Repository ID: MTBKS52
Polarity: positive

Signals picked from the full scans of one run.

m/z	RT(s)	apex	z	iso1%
141.961	15	1.6e2	-	-
383.935	42	1.6e2	-	-
524.908	42	1.4e2	-	-
613.888	42	7.9e1	-	-
110.000	43	8.2e2	-	-
223.990	43	5.6e2	-	-
640.887	43	5.5e2	-	-
182.963	43	4.6e2	-	-
638.888	43	4.5e2	-	-
639.886	43	4.2e2	-	-
641.882	43	3.8e2	-	-
642.881	43	3.0e2	-	-
671.842	43	2.8e2	1	67
669.843	43	2.7e2	-	-
224.993	43	2.2e2	-	-
670.838	43	2.1e2	-	-
114.990	43	1.4e2	-	-
410.927	43	1.4e2	-	-
526.911	43	1.3e2	-	-
527.893	43	1.2e2	1	53
415.879	43	1.1e2	-	-
270.950	43	1.0e2	1	31
244.023	43	8.5e1	-	-
112.969	43	7.6e1	-	-
441.882	43	7.4e1	-	-
614.880	43	7.3e1	-	-
496.913	43	7.1e1	-	-
129.040	43	3.4e2	-	-
112.006	43	3.3e2	-	-
200.975	43	3.1e2	-	-
382.932	43	2.7e2	-	-
254.947	43	2.6e2	1	28
225.990	43	2.4e2	-	-
243.023	43	2.4e2	-	-
384.930	43	2.1e2	-	-
268.954	43	1.8e2	-	-
643.872	43	1.6e2	-	-
183.966	43	1.6e2	-	-
151.038	43	1.6e2	-	-
202.975	43	1.2e2	1	16
612.895	43	1.1e2	-	-
170.071	43	1.0e2	-	-
644.866	43	9.9e1	-	-
127.028	43	9.4e1	-	-
700.811	43	9.2e1	-	-
444.833	43	8.9e1	-	-
610.892	43	8.4e1	-	-
411.928	43	8.1e1	-	-
231.929	43	7.2e1	-	-
111.010	44	3.3e2	-	-
140.964	44	2.4e2	-	-
213.920	44	2.3e2	-	-
128.022	44	1.9e2	-	-
299.906	44	9.6e1	-	-
444.843	44	8.7e1	-	-
112.972	44	8.4e1	-	-
214.920	44	6.9e1	-	-
320.869	46	9.8e2	-	-
322.869	46	4.6e2	-	-
351.827	46	2.7e2	-	-
528.757	46	1.3e2	-	-
358.841	46	7.4e1	-	-
542.734	47	5.6e2	-	-
526.760	47	2.6e2	-	-
190.916	47	9.3e1	-	-
716.616	47	2.5e2	-	-
294.853	47	1.1e2	-	-
290.848	48	2.5e3	-	-
206.883	48	1.6e3	-	-
122.924	48	1.0e3	-	-
292.850	48	9.0e2	-	-
208.887	48	5.0e2	-	-
458.775	48	4.9e2	-	-
544.733	48	3.1e2	-	-
632.654	48	2.9e2	-	-
460.775	48	2.4e2	-	-
124.926	48	2.0e2	-	-
794.605	48	1.0e2	-	-
808.548	48	9.8e1	-	-
966.492	48	7.9e1	-	-
874.534	48	7.7e1	-	-
448.752	48	1.5e2	-	-
208.977	49	5.1e2	-	-
204.873	49	2.8e2	-	-
185.035	50	4.9e2	-	-
171.021	50	2.5e2	-	-
296.073	50	1.3e2	-	-
105.113	50	1.2e2	-	-
130.047	51	5.0e2	-	-
104.072	51	2.7e2	-	-
215.021	51	2.4e2	-	-
102.056	51	1.6e2	-	-
147.077	52	3.8e2	-	-
149.067	52	6.9e1	-	-
219.030	52	1.9e2	-	-
455.118	53	9.4e2	1	18
247.050	54	1.2e2	-	-
543.135	55	7.4e2	1	22
335.068	55	4.8e2	-	-
116.070	55	4.4e2	-	-
490.183	55	3.5e2	-	-
127.040	55	2.7e2	-	-
123.057	55	1.6e2	-	-
685.247	55	1.1e2	-	-
706.187	55	9.6e1	-	-
348.071	56	9.3e2	1	15
276.121	56	6.5e2	-	-
277.114	56	2.3e2	-	-
503.213	56	2.0e2	-	-
161.095	56	1.6e2	-	-
145.049	56	1.5e2	-	-
484.121	56	1.3e2	-	-
163.063	56	1.0e2	-	-
289.096	56	9.6e1	-	-
783.220	56	9.3e1	-	-
332.140	56	9.3e1	-	-
361.143	56	8.4e1	-	-
217.134	56	7.0e1	-	-
136.067	56	7.0e1	-	-
381.070	56	3.1e3	-	-
723.203	56	4.7e2	-	-
365.109	56	4.0e2	-	-
1065.321	56	1.6e2	1	34
476.164	56	1.2e2	-	-
707.220	56	1.1e2	-	-
1407.444	56	1.1e2	-	-
738.155	56	1.0e2	-	-
261.045	56	9.3e1	-	-
643.181	56	8.0e1	-	-
514.127	56	7.8e1	-	-
264.024	56	7.1e1	-	-
613.163	56	7.1e1	-	-
382.081	57	9.5e2	-	-
383.083	57	7.6e2	1	15
460.207	57	4.6e2	1	25
725.204	57	9.1e1	-	-
265.020	57	8.6e1	-	-
643.169	57	7.7e1	-	-
277.035	57	2.8e2	-	-
229.158	57	8.9e1	-	-
118.087	58	3.5e2	-	-
242.993	58	5.6e2	1	13
277.038	58	2.8e2	-	-
585.114	58	1.2e2	-	-
280.953	58	7.1e1	-	-
623.070	59	1.4e2	-	-
169.016	59	8.3e1	-	-
517.011	59	1.3e2	-	-
383.083	69	8.8e1	-	-
277.040	70	7.9e1	-	-
276.124	74	1.2e2	-	-
118.087	79	2.8e2	-	-
484.121	79	2.5e2	-	-
349.077	79	1.8e2	-	-
161.094	80	1.3e2	-	-
381.087	80	1.2e2	-	-
185.012	81	1.2e2	-	-
150.060	85	1.8e2	-	-
133.035	86	1.0e2	-	-
169.014	89	2.7e2	1	11
242.994	89	2.3e2	-	-
449.977	89	9.5e1	-	-
113.026	89	8.8e1	-	-
222.066	89	8.8e1	-	-
143.036	89	8.3e1	-	-
450.996	89	7.8e1	1	44
125.024	89	7.6e1	-	-
141.021	89	6.9e1	-	-
409.026	90	6.9e1	-	-
393.988	91	2.5e2	1	17
129.019	91	2.5e2	-	-
437.979	91	2.4e2	-	-
438.985	91	2.2e2	-	-
139.004	91	2.1e2	-	-
157.017	91	8.1e1	-	-
111.011	91	7.6e1	-	-
337.095	92	2.3e2	2	35
123.046	107	2.4e2	1	10
322.088	108	4.1e2	2	39
643.173	108	3.1e2	1	26
514.132	108	8.8e1	-	-
130.051	108	8.3e1	-	-
332.139	109	2.8e2	-	-
113.036	110	7.7e1	-	-
229.159	111	1.0e2	-	-
182.079	112	6.4e2	-	-
165.055	112	4.4e2	1	18
136.076	112	2.3e2	1	11
408.003	112	1.2e2	-	-
484.118	112	1.1e2	1	22
147.047	112	9.4e1	-	-
307.082	113	3.7e2	-	-
613.162	113	3.6e2	1	31
183.086	113	1.1e2	-	-
269.164	113	8.3e1	-	-
101.024	113	1.9e2	-	-
346.061	113	1.5e2	-	-
132.101	117	4.3e2	1	13
348.074	117	3.1e2	-	-
269.112	119	4.3e2	-	-
136.064	119	3.4e2	1	12
152.060	122	1.5e2	-	-
133.108	122	9.2e1	-	-
346.119	126	1.7e2	-	-
334.167	127	9.0e1	-	-
229.159	129	1.5e2	-	-
261.149	130	1.2e2	-	-
568.146	131	7.5e1	-	-
203.142	135	8.8e1	-	-
538.134	138	1.1e2	1	37
217.159	143	8.0e1	-	-
247.135	147	1.0e2	-	-
167.093	152	2.4e2	-	-
121.085	152	1.8e2	-	-
131.052	152	8.6e1	1	9
434.160	156	7.1e1	-	-
368.102	156	7.9e1	-	-
384.121	158	1.8e2	-	-
203.146	159	8.7e1	-	-
281.155	160	1.5e2	-	-
220.121	162	5.0e2	-	-
404.154	162	9.1e1	1	27
219.137	163	2.4e2	-	-
404.152	166	9.4e1	-	-
308.098	166	7.9e1	-	-
404.159	166	9.6e1	-	-
203.143	170	1.6e2	-	-
474.177	175	6.6e2	1	28
243.139	176	8.3e1	-	-
501.130	183	2.7e2	-	-
231.174	185	1.0e2	-	-
235.149	185	1.5e2	1	18
229.160	186	1.0e2	-	-
448.197	188	8.4e2	1	27
188.066	191	8.4e2	-	-
205.098	191	4.8e2	-	-
307.174	194	1.7e2	-	-
561.247	195	3.9e2	-	-
359.231	197	1.2e2	-	-
338.094	197	9.2e1	-	-
231.174	200	2.9e2	-	-
524.747	202	8.0e1	-	-
787.235	208	7.6e1	-	-
612.174	210	7.4e1	-	-
347.136	213	1.1e2	-	-
334.043	213	7.9e1	-	-
438.195	214	2.3e2	-	-
582.159	216	3.4e3	1	32
1161.300	216	6.4e2	1	59
613.147	216	1.3e2	-	-
608.115	216	1.1e2	2	52
1214.220	216	1.0e2	1	85
580.144	216	2.0e2	-	-
1742.455	216	1.6e2	-	-
563.140	216	1.6e2	-	-
607.613	216	8.4e1	-	-
579.136	217	1.4e2	-	-
438.195	218	1.8e2	-	-
177.056	219	8.8e1	-	-
467.121	220	2.3e2	-	-
449.114	220	2.2e2	-	-
293.127	220	9.3e1	-	-
401.165	222	9.7e1	1	31
408.188	226	2.2e2	1	22
595.171	226	4.3e2	1	33
743.206	226	7.1e1	1	52
582.159	228	3.2e3	1	31
580.152	228	2.1e2	-	-
1741.442	228	1.2e2	-	-
1214.216	228	9.9e1	-	-
579.140	228	1.5e2	-	-
727.217	230	1.7e2	-	-
563.146	231	2.3e2	1	28
613.148	231	1.8e2	-	-
1215.225	231	8.9e1	1	61
608.113	231	8.9e1	1	48
1161.299	231	4.5e2	1	55
584.165	231	2.5e2	-	-
245.189	231	2.4e2	-	-
408.187	231	1.6e2	1	34
1741.447	231	1.5e2	-	-
634.072	231	7.4e1	-	-
1145.310	232	2.9e2	1	61
566.162	233	3.6e3	1	31
1129.315	233	2.2e2	1	58
1693.459	233	1.1e2	-	-
548.151	233	1.0e2	-	-
422.173	233	8.0e1	-	-
614.431	235	1.4e2	-	-
613.175	235	2.0e3	1	27
1221.326	235	4.7e2	1	59
449.113	235	4.3e2	1	23
610.156	235	2.7e2	-	-
612.732	235	1.9e2	-	-
1831.479	235	1.6e2	1	103
665.085	235	1.4e2	1	39
1274.237	235	1.2e2	1	97
611.898	235	9.0e1	-	-
609.153	236	2.1e2	-	-
643.159	236	1.6e2	-	-
664.081	236	1.3e2	-	-
515.139	236	1.1e2	-	-
787.212	237	7.6e1	1	40
757.225	238	1.7e2	1	35
640.288	238	7.7e1	-	-
727.214	238	6.9e1	1	44
422.165	238	1.5e2	-	-
291.179	238	1.2e2	-	-
175.152	239	6.9e1	-	-
595.172	239	7.5e2	1	29
582.163	239	1.1e2	-	-
337.060	241	2.3e2	1	29
652.815	242	2.2e2	2	68
245.191	243	2.5e2	-	-
547.154	243	1.8e2	-	-
1129.311	243	9.7e1	1	62
433.120	243	6.9e1	-	-
566.162	244	2.8e3	-	-
957.152	244	8.1e1	-	-
730.054	244	2.0e2	-	-
340.074	245	1.2e3	-	-
341.087	245	3.4e2	-	-
677.140	245	2.4e2	1	33
727.213	245	2.2e2	1	37
1068.121	245	1.7e2	1	89
438.000	245	9.1e1	-	-
342.085	245	7.5e1	-	-
731.059	245	1.7e2	1	37
1406.194	245	1.2e2	-	-
434.024	245	1.0e2	-	-
450.115	247	1.1e3	-	-
448.107	247	1.8e2	-	-
431.103	247	9.6e1	-	-
773.206	249	1.1e2	1	40
566.162	249	4.2e3	1	30
547.150	249	3.8e2	1	32
1693.468	249	2.0e2	1	83
1130.310	249	1.8e2	1	38
1182.233	249	1.3e2	-	-
1129.311	250	2.9e2	1	53
1183.218	250	1.1e2	-	-
664.079	250	7.1e1	-	-
592.116	250	8.4e1	2	57
181.054	251	9.4e1	-	-
611.174	252	8.8e1	-	-
596.180	253	1.8e2	-	-
236.182	254	5.2e2	-	-
596.172	257	6.0e3	1	38
596.723	257	2.5e2	-	-
1189.323	257	1.1e2	-	-
597.412	257	2.3e2	-	-
1242.246	257	1.6e2	1	97
595.747	257	1.4e2	-	-
433.118	258	4.7e2	1	31
648.084	258	2.0e2	-	-
649.089	258	1.5e2	-	-
480.227	260	7.9e2	1	24
741.210	261	7.4e1	1	44
757.200	262	6.1e3	1	54
565.159	263	4.6e2	1	32
179.073	263	1.1e2	-	-
197.087	263	7.9e1	-	-
787.209	265	7.7e3	1	37
626.185	265	5.5e3	1	34
482.243	265	5.9e2	1	31
463.128	265	2.6e2	-	-
627.972	265	1.7e2	-	-
1411.383	265	1.7e2	1	68
626.767	265	1.6e2	-	-
819.211	265	9.7e1	-	-
1573.436	265	8.1e1	-	-
819.196	265	1.0e2	1	38
628.700	265	9.7e1	-	-
1302.273	265	8.4e1	-	-
678.095	266	1.4e2	-	-
579.178	267	1.2e2	1	30
480.228	267	6.5e2	-	-
482.243	269	4.2e2	1	32
611.168	269	7.0e1	-	-
771.218	270	1.1e2	-	-
801.230	270	1.7e2	-	-
653.145	271	8.2e1	-	-
683.152	271	7.8e2	1	29
279.174	272	1.2e2	-	-
433.116	273	1.1e3	1	25
757.206	274	2.5e2	-	-
609.187	274	8.6e1	-	-
347.173	277	8.7e1	-	-
581.155	277	1.3e2	1	41
339.074	278	6.5e2	-	-
669.172	279	9.5e1	-	-
503.196	279	9.3e2	1	31
341.143	279	2.2e2	-	-
323.134	279	1.9e2	1	24
520.201	279	1.1e2	-	-
625.178	279	8.8e1	-	-
358.152	279	6.9e1	-	-
757.205	280	6.6e2	1	40
593.156	280	2.2e2	1	28
609.190	280	1.1e2	-	-
